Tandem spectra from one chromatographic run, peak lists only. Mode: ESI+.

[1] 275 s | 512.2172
503.576 = 49, 495.275 = 999, 494.232 = 203, 492.298 = 24, 482.223 = 30, 480.337 = 59, 477.928 = 23, 476.143 = 41, 471.165 = 22, 469.775 = 40, 467.256 = 81, 466.199 = 35, 464.311 = 35, 459.109 = 30, 454.351 = 54, 453.504 = 46, 452.213 = 54, 440.442 = 84, 424.282 = 37, 414.273 = 21, 409.243 = 21, 382.304 = 22, 341.291 = 37, 340.271 = 25, 305.291 = 29, 291.235 = 26, 195.098 = 21

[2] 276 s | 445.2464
443.346 = 70, 437.264 = 156, 429.314 = 78, 427.388 = 999, 399.375 = 347, 386.799 = 500, 385.467 = 61, 377.251 = 43, 351.263 = 88, 349.270 = 181, 285.341 = 112, 255.228 = 326, 221.186 = 66, 177.100 = 72, 126.007 = 96

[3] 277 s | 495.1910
440.091 = 57, 439.117 = 999, 369.199 = 133

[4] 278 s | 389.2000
389.199 = 298, 333.136 = 999, 332.134 = 324, 331.133 = 25, 277.073 = 30, 232.081 = 21, 175.015 = 26

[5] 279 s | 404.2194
404.218 = 199, 387.136 = 999, 386.134 = 364, 369.238 = 199, 368.175 = 65, 360.312 = 38, 359.239 = 33, 351.299 = 31, 349.004 = 258, 348.066 = 53, 347.114 = 52, 346.067 = 69, 345.029 = 57, 344.311 = 71, 341.224 = 148, 330.110 = 59, 329.288 = 80, 326.773 = 46, 316.230 = 33, 274.308 = 53, 273.136 = 37, 272.109 = 45, 267.217 = 42, 246.267 = 36, 234.178 = 44, 227.252 = 65, 215.116 = 35, 203.164 = 45, 193.246 = 69, 191.172 = 86, 168.991 = 61, 151.046 = 64, 141.037 = 36, 114.985 = 59, 113.129 = 43, 111.122 = 64

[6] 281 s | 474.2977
467.924 = 219, 465.386 = 47, 457.236 = 999, 456.300 = 490, 455.453 = 119, 439.329 = 295, 438.316 = 76, 430.173 = 46, 429.237 = 137, 428.402 = 88, 426.425 = 75, 421.406 = 43, 419.343 = 169, 418.289 = 56, 416.281 = 155, 415.078 = 125, 414.278 = 117, 410.888 = 93, 409.314 = 49, 403.190 = 77, 402.331 = 216, 397.194 = 85, 395.141 = 56, 387.190 = 306, 373.183 = 40, 369.203 = 41, 353.093 = 46, 341.411 = 66, 337.261 = 42, 330.286 = 87, 281.188 = 40, 267.172 = 51, 255.117 = 53, 245.249 = 49, 238.880 = 43, 123.115 = 47

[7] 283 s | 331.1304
331.132 = 424, 313.207 = 332, 303.241 = 25, 301.178 = 28, 299.231 = 63, 295.188 = 48, 289.155 = 24, 285.231 = 57, 275.057 = 999, 271.257 = 72, 267.188 = 20, 253.213 = 22, 231.039 = 459, 227.041 = 74, 203.114 = 22, 181.092 = 65, 174.998 = 692

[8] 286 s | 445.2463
436.820 = 323, 429.077 = 999, 428.187 = 567, 427.269 = 641, 426.025 = 84, 410.437 = 95, 409.455 = 273, 402.877 = 87, 399.349 = 95, 389.125 = 724, 387.086 = 180, 385.222 = 403, 384.328 = 78, 382.438 = 164, 380.817 = 65, 367.317 = 61, 362.872 = 94, 361.019 = 60, 357.135 = 95, 347.230 = 115, 340.968 = 74, 333.215 = 117, 331.247 = 86, 313.220 = 63, 277.092 = 162, 271.073 = 114, 269.279 = 236, 257.095 = 60, 221.010 = 122, 215.185 = 71, 193.190 = 89, 190.180 = 69, 184.191 = 87, 154.157 = 101, 137.005 = 86, 131.075 = 79

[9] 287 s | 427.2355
418.888 = 57, 410.221 = 380, 409.243 = 999, 397.215 = 45, 395.092 = 82, 391.244 = 133, 386.147 = 75, 385.240 = 66, 381.152 = 127, 369.298 = 131, 368.259 = 43, 367.210 = 102, 353.198 = 111, 334.907 = 64, 323.150 = 66, 315.941 = 52, 315.201 = 723, 313.224 = 40, 297.136 = 188, 295.219 = 93, 293.141 = 42, 283.263 = 51, 281.178 = 36, 279.145 = 36, 269.155 = 303, 267.070 = 70, 253.007 = 42, 251.182 = 48, 241.201 = 50, 237.161 = 49, 223.018 = 49, 203.122 = 91, 195.175 = 56, 185.102 = 374, 183.086 = 87, 141.089 = 43

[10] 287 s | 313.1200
313.117 = 71, 295.131 = 114, 283.167 = 36, 271.129 = 23, 267.206 = 41, 257.048 = 999, 253.155 = 29, 239.048 = 28, 231.093 = 33, 227.026 = 86, 225.227 = 25, 175.011 = 286, 153.149 = 27, 138.083 = 94, 83.069 = 660

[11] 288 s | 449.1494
449.150 = 411, 393.087 = 999, 392.146 = 28, 354.192 = 68, 337.024 = 551, 260.993 = 324, 147.117 = 44

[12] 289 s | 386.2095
369.209 = 999, 368.283 = 139, 351.368 = 40, 350.298 = 37, 342.177 = 36, 341.260 = 26, 340.301 = 30, 331.244 = 27, 327.255 = 25, 326.149 = 40, 314.215 = 62, 313.061 = 24

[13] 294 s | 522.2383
516.237 = 780, 505.890 = 32, 505.205 = 504, 504.335 = 256, 487.397 = 49, 486.502 = 79, 480.255 = 29, 479.074 = 30, 478.003 = 44, 476.356 = 39, 473.684 = 47, 469.670 = 722, 466.280 = 77, 464.228 = 115, 463.311 = 101, 462.239 = 36, 450.200 = 32, 449.143 = 999, 437.258 = 29, 434.253 = 51, 422.335 = 40, 419.117 = 32, 407.806 = 31, 406.855 = 29, 393.258 = 25, 364.933 = 30, 321.335 = 22, 318.059 = 35, 303.111 = 26, 296.048 = 24, 285.884 = 24, 285.275 = 28, 237.243 = 37, 211.271 = 29, 205.222 = 22, 123.114 = 47

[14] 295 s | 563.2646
556.969 = 62, 554.931 = 82, 554.192 = 79, 546.416 = 121, 545.370 = 633, 544.524 = 140, 537.813 = 48, 531.369 = 62, 529.111 = 42, 528.402 = 44, 527.407 = 51, 521.072 = 68, 518.961 = 166, 517.324 = 53, 509.407 = 76, 507.285 = 999, 506.498 = 77, 505.285 = 246, 504.338 = 63, 503.315 = 226, 502.581 = 75, 491.494 = 50, 489.187 = 116, 487.122 = 82, 480.946 = 53, 477.773 = 58, 475.392 = 122, 460.921 = 56, 451.182 = 213, 443.277 = 74, 423.175 = 52, 419.343 = 44, 417.254 = 81, 383.343 = 49, 357.221 = 61, 333.254 = 64

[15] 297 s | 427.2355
410.399 = 422, 409.287 = 934, 399.200 = 58, 397.294 = 60, 395.272 = 78, 391.315 = 121, 386.225 = 54, 384.192 = 74, 383.213 = 88, 381.324 = 140, 371.243 = 58, 369.182 = 269, 367.178 = 460, 353.259 = 105, 349.364 = 63, 339.231 = 108, 334.362 = 60, 331.381 = 63, 315.276 = 999, 313.350 = 103, 307.093 = 78, 297.162 = 161, 295.185 = 68, 287.298 = 99, 283.229 = 58, 279.306 = 61, 269.250 = 359, 255.161 = 62, 253.152 = 59, 227.057 = 58, 223.137 = 82, 203.209 = 163, 197.155 = 56, 195.147 = 84, 185.121 = 321, 129.071 = 82

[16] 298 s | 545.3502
528.364 = 372, 527.260 = 999, 526.605 = 163, 520.259 = 111, 515.101 = 243, 513.417 = 298, 510.294 = 188, 509.325 = 198, 503.515 = 105, 502.735 = 122, 501.306 = 189, 499.189 = 192, 489.168 = 895, 487.946 = 300, 487.160 = 584, 486.163 = 153, 485.297 = 770, 475.355 = 187, 473.089 = 113, 469.221 = 117, 468.478 = 102, 463.097 = 125, 459.256 = 93, 457.282 = 163, 455.382 = 98, 450.193 = 399, 449.283 = 123, 447.011 = 137, 442.993 = 107, 441.345 = 108, 439.264 = 126, 430.432 = 91, 415.263 = 140, 399.154 = 89, 371.206 = 112, 357.221 = 129

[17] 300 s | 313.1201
296.099 = 56, 295.130 = 999, 285.218 = 84, 281.279 = 168, 277.335 = 166, 271.161 = 117, 269.312 = 32, 267.235 = 178, 257.184 = 278, 255.126 = 105, 254.203 = 44, 253.116 = 218, 249.214 = 32, 239.219 = 65, 235.196 = 46, 231.172 = 31, 227.150 = 46, 225.230 = 100, 213.101 = 37, 211.158 = 35, 201.172 = 48, 199.214 = 34, 197.193 = 33, 195.035 = 53, 183.200 = 62, 181.154 = 85, 175.046 = 101, 171.214 = 62, 157.159 = 29, 155.201 = 29, 149.114 = 30, 145.097 = 32, 143.171 = 38, 141.133 = 29, 137.054 = 59, 125.071 = 28

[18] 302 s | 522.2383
505.226 = 332, 504.591 = 113, 503.477 = 22, 466.136 = 105, 464.291 = 23, 449.754 = 31, 449.074 = 999

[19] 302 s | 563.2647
554.899 = 21, 546.259 = 34, 545.359 = 100, 544.387 = 36, 527.070 = 24, 507.087 = 999, 505.250 = 66, 503.233 = 60, 501.254 = 23, 491.155 = 23, 449.228 = 24

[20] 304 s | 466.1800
449.150 = 24, 448.283 = 146, 393.087 = 142, 283.227 = 29, 258.110 = 23, 184.073 = 999, 104.107 = 491

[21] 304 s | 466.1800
449.741 = 29, 449.079 = 870, 448.277 = 999, 184.040 = 298, 104.089 = 145

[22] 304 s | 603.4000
547.118 = 999, 393.070 = 77, 369.328 = 66, 353.866 = 64, 351.848 = 58, 231.956 = 69, 198.212 = 66, 180.835 = 66, 177.225 = 61, 133.088 = 138, 103.084 = 53

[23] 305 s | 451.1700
433.154 = 427, 395.102 = 711, 394.090 = 41, 387.194 = 439, 377.092 = 422, 369.183 = 79, 339.039 = 116, 338.028 = 34, 331.131 = 999, 321.029 = 75, 313.120 = 55, 275.068 = 43, 262.997 = 34, 261.996 = 31, 260.993 = 59, 231.079 = 77, 181.026 = 24, 175.016 = 71, 165.031 = 153, 147.021 = 27, 135.021 = 34, 117.010 = 50

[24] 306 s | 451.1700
433.124 = 467, 395.097 = 999, 394.243 = 293, 393.164 = 62, 387.180 = 523, 331.142 = 49

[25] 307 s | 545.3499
537.070 = 168, 536.366 = 65, 528.264 = 465, 527.188 = 642, 513.226 = 67, 510.264 = 190, 509.418 = 218, 503.192 = 184, 501.052 = 253, 492.123 = 60, 489.767 = 105, 489.079 = 999, 487.289 = 208, 485.225 = 309, 484.423 = 60, 468.391 = 73, 457.323 = 286, 445.118 = 198, 443.900 = 73, 442.208 = 62, 441.280 = 75, 429.201 = 128, 409.350 = 114, 399.248 = 58, 394.064 = 77, 380.161 = 51, 375.840 = 98, 357.122 = 162, 345.301 = 183, 334.250 = 58, 329.104 = 82, 266.214 = 117, 255.130 = 148, 245.107 = 137, 229.234 = 90, 227.046 = 64

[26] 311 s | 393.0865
393.089 = 169, 375.223 = 111, 374.326 = 20, 337.005 = 999, 335.152 = 20, 333.061 = 32

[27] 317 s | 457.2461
393.183 = 88, 325.162 = 94, 315.004 = 80, 310.242 = 63, 267.220 = 48, 263.025 = 61, 250.985 = 494, 246.209 = 51, 245.137 = 59, 192.037 = 56, 157.142 = 129, 156.138 = 999, 123.040 = 75, 100.009 = 47

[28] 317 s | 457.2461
440.284 = 194, 439.236 = 999, 438.301 = 95, 427.172 = 83, 425.379 = 161, 421.334 = 206, 416.403 = 50, 415.248 = 59, 414.129 = 50, 413.200 = 263, 411.324 = 111, 401.395 = 57, 399.328 = 224, 398.238 = 101, 397.281 = 205, 393.264 = 76, 383.241 = 88, 377.293 = 56, 372.104 = 59, 369.208 = 130, 356.896 = 48, 327.183 = 110, 309.306 = 124, 293.173 = 50, 281.171 = 85, 269.065 = 89, 267.208 = 72, 265.167 = 48, 250.986 = 484, 237.162 = 54, 235.224 = 56, 195.228 = 67, 157.152 = 120, 156.192 = 539, 149.077 = 51, 137.079 = 71

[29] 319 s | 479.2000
479.195 = 117, 447.170 = 190, 423.134 = 36, 391.107 = 22, 369.183 = 999, 245.094 = 22, 193.063 = 24, 181.026 = 211, 179.047 = 38, 149.036 = 23

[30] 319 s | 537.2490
479.196 = 69, 447.170 = 173, 425.057 = 44, 423.129 = 28, 369.183 = 999, 349.022 = 28, 282.053 = 30, 281.055 = 23, 181.026 = 82

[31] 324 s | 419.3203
373.315 = 71, 372.310 = 43, 209.122 = 657, 208.116 = 33, 192.096 = 999, 191.112 = 25, 191.090 = 890, 190.084 = 66, 163.117 = 446, 162.111 = 224, 150.085 = 29, 149.079 = 25, 134.090 = 36, 133.084 = 43

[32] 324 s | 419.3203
401.308 = 279, 400.315 = 172, 373.281 = 101, 372.319 = 73, 209.114 = 999, 208.151 = 109, 192.086 = 130, 191.120 = 145, 190.118 = 23, 163.123 = 60, 162.127 = 24

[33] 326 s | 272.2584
272.256 = 999, 255.260 = 76, 254.219 = 247, 100.073 = 222, 86.096 = 11

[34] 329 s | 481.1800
481.175 = 277, 425.113 = 999, 369.183 = 91, 369.050 = 117, 313.120 = 89, 283.110 = 31, 245.094 = 104, 195.042 = 404, 189.031 = 39, 181.026 = 97, 165.031 = 64

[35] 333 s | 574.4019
566.150 = 123, 565.259 = 158, 557.264 = 999, 556.253 = 489, 555.060 = 79, 539.326 = 280, 538.374 = 58, 533.209 = 113, 530.380 = 94, 529.400 = 92, 521.391 = 60, 516.381 = 130, 515.227 = 72, 514.130 = 135, 511.287 = 76, 509.500 = 64, 504.250 = 66, 497.387 = 223, 496.251 = 93, 489.142 = 61, 488.350 = 114, 487.291 = 125, 481.310 = 82, 477.140 = 83, 473.215 = 64, 471.180 = 227, 444.344 = 81, 441.192 = 78, 437.383 = 87, 430.502 = 82, 413.219 = 59, 365.243 = 79, 329.240 = 72, 327.281 = 64, 195.186 = 90, 169.092 = 63

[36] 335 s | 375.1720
375.173 = 611, 319.110 = 999, 263.047 = 482

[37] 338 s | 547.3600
538.926 = 282, 538.184 = 999, 530.315 = 524, 529.270 = 705, 525.409 = 22, 519.161 = 27, 514.297 = 23, 512.257 = 21, 511.147 = 29, 504.781 = 25, 503.334 = 30, 489.217 = 32, 488.244 = 199, 487.221 = 585, 484.279 = 22, 475.442 = 52, 474.682 = 90, 461.339 = 23, 457.269 = 29, 449.173 = 36, 441.090 = 21, 431.237 = 39, 427.214 = 21, 403.165 = 34, 387.245 = 23, 379.435 = 21, 357.282 = 34, 343.145 = 21, 341.201 = 27, 330.851 = 25, 297.254 = 25, 273.737 = 39, 265.182 = 21, 237.104 = 23, 211.197 = 30, 123.076 = 31

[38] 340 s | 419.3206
373.315 = 80, 372.309 = 39, 209.122 = 634, 208.116 = 38, 192.096 = 999, 191.111 = 23, 191.090 = 899, 190.106 = 20, 190.084 = 62, 163.117 = 462, 162.111 = 235, 150.085 = 23, 149.079 = 25, 134.090 = 37, 133.084 = 45

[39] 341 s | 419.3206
401.278 = 259, 400.326 = 178, 373.284 = 104, 372.315 = 76, 209.106 = 999, 208.155 = 112, 192.079 = 129, 191.093 = 149, 190.082 = 21, 163.114 = 61, 162.113 = 26

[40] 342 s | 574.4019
557.292 = 949, 556.397 = 999, 555.476 = 83, 539.274 = 220, 531.413 = 57, 527.240 = 69, 524.831 = 228, 523.312 = 74, 520.746 = 253, 516.234 = 70, 514.444 = 99, 502.552 = 57, 497.396 = 213, 496.559 = 60, 488.435 = 173, 487.367 = 224, 486.303 = 90, 471.309 = 171, 466.375 = 54, 458.522 = 74, 448.107 = 57, 444.331 = 61, 443.218 = 66, 441.379 = 61, 439.283 = 65, 437.305 = 179, 432.374 = 67, 431.219 = 61, 425.358 = 55, 421.190 = 58, 410.859 = 86, 396.876 = 59, 340.261 = 54, 317.353 = 87, 292.316 = 55, 227.801 = 90

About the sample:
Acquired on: LTQ Velos ETD
Preparation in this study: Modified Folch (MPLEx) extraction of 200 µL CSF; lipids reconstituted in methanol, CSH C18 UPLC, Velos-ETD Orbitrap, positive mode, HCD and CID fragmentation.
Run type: pooled QC
Method: lipidomics LC-MS/MS positive mode
Project: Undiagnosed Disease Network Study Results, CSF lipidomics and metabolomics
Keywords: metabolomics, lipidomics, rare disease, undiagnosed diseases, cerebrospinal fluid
